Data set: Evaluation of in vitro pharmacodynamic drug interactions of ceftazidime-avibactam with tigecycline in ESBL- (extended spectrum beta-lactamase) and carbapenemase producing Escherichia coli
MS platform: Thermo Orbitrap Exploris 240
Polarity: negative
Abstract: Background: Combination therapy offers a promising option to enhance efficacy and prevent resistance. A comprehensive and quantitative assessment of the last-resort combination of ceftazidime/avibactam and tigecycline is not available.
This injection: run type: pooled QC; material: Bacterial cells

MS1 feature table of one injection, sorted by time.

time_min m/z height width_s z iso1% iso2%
6.77 136.8633 7.6e5 7 - - -
6.80 137.1046 4.5e5 21 - - -
6.82 120.0852 3.1e5 4 - - -
6.83 136.8633 7.4e5 4 - - -
6.84 73.0295 6.9e5 14 1 4 -
6.84 134.8947 6.3e5 4 - - -
6.85 213.1246 3.4e5 6 1 12 -
6.86 121.0296 4.1e5 6 - - -
6.86 179.0382 1.1e5 6 - - -
6.87 89.0244 9.1e5 2 - - -
6.87 106.0412 7.6e5 2 - - -
6.87 83.0251 6.5e5 12 1 3 -
6.87 65.0146 3.5e5 21 - - -
6.87 109.0408 1.0e5 19 - - -
6.87 91.0302 9.4e4 6 - - -
6.87 68.0142 9.2e4 46 - - -
6.88 73.0295 6.5e5 6 - - -
6.88 123.9023 4.5e5 5 - - -
6.89 163.9083 1.1e5 2 - - -
6.91 120.0852 4.3e5 6 - - -
6.91 203.0916 2.8e5 14 - - -
6.91 219.0655 1.5e5 12 - - -
6.92 254.9553 1.0e5 14 - - -
6.93 134.8947 9.6e5 10 - - -
6.93 356.1720 1.1e5 18 - - -
6.93 256.9523 1.1e5 14 - - -
6.93 143.0351 9.7e4 3 - - -
6.93 648.3385 8.5e4 14 - - -
6.94 73.0295 7.2e5 4 - - -
6.94 106.0412 2.3e5 3 - - -
6.94 179.0382 1.1e5 5 - - -
6.94 121.0915 9.0e4 6 - - -
6.94 179.0472 8.8e4 14 - - -
6.95 61.0183 1.9e6 3 - - -
6.95 134.8949 9.0e5 4 - - -
6.95 155.0019 3.2e5 10 - - -
6.96 116.9286 1.4e5 18 - - -
6.96 135.8949 1.1e5 16 - - -
6.97 61.0181 1.9e6 4 - - -
6.97 194.9059 1.8e5 14 - - -
6.98 136.8918 2.9e5 16 - - -
6.98 171.8343 2.8e5 14 - - -
6.99 103.0401 1.3e5 6 - - -
7.00 171.0664 1.6e6 4 1 9 -
7.01 73.0295 7.2e5 4 - - -
7.01 167.8368 5.3e5 3 - - -
7.01 169.8337 4.7e5 4 - - -
7.01 171.8318 1.7e5 3 - - -
7.01 209.9491 8.5e4 4 - - -
7.02 136.8633 7.9e5 12 - - -
7.02 119.0729 2.8e5 3 - - -
7.02 208.9347 2.5e5 7 - - -
7.02 286.9120 1.4e5 4 - - -
7.02 210.9317 1.2e5 8 - - -
7.02 172.9580 1.0e5 31 - - -
7.03 155.0019 3.2e5 24 - - -
7.03 114.0561 2.3e5 3 - - -
7.04 158.9392 9.4e4 11 - - -
7.08 61.0181 2.1e6 10 - - -
7.08 119.0729 1.1e6 3 - - -
7.08 73.0295 6.8e5 5 - - -
7.08 127.0014 2.5e5 120 - - -
7.08 182.9216 1.4e5 11 - - -
7.11 136.8633 8.4e5 5 - - -
7.14 179.0382 1.2e5 22 - - -
7.15 89.0245 9.2e5 25 - - -
7.15 146.9661 6.4e5 9 - - -
7.15 199.8492 4.3e5 14 - - -
7.15 168.8390 1.6e5 4 - - -
7.15 196.0592 1.2e5 9 - - -
7.15 155.8743 1.1e5 54 - - -
7.16 253.9159 1.4e5 9 - - -
7.17 201.0760 2.0e5 11 - - -
7.17 170.8286 8.4e4 9 - - -
7.18 252.9397 9.7e5 9 - - -
7.18 249.9199 7.7e5 9 1 6 38
7.18 256.9342 4.6e5 9 1 12 48
7.18 156.9124 8.8e4 16 - - -
7.19 254.9367 1.2e6 9 - - -
7.19 247.9230 6.1e5 10 1 7 -
7.19 235.9737 9.2e4 17 - - -
7.20 217.0031 8.0e5 17 - - -
7.20 231.9786 1.4e5 15 - - -
7.20 194.8778 1.4e5 11 - - -
7.20 217.0499 1.1e5 10 - - -
7.21 136.8633 9.0e5 5 - - -
7.21 171.8344 6.9e5 11 - - -
7.21 127.8974 1.1e5 12 - - -
7.22 234.9759 4.5e5 16 - - -
7.22 73.0296 4.1e5 17 - - -
7.22 192.8808 1.4e5 13 - - -
7.23 197.8523 1.6e6 12 1 7 18
7.23 195.8553 1.5e6 14 - - -
7.23 240.9697 9.2e5 14 1 8 58
7.23 156.9910 8.1e5 18 - - -
7.23 201.8483 2.7e5 15 - - -
7.23 277.1194 9.5e4 5 - - -
7.24 118.0696 1.4e5 12 - - -
7.24 287.9943 8.8e4 9 - - -
7.26 173.8313 1.0e6 13 - - -
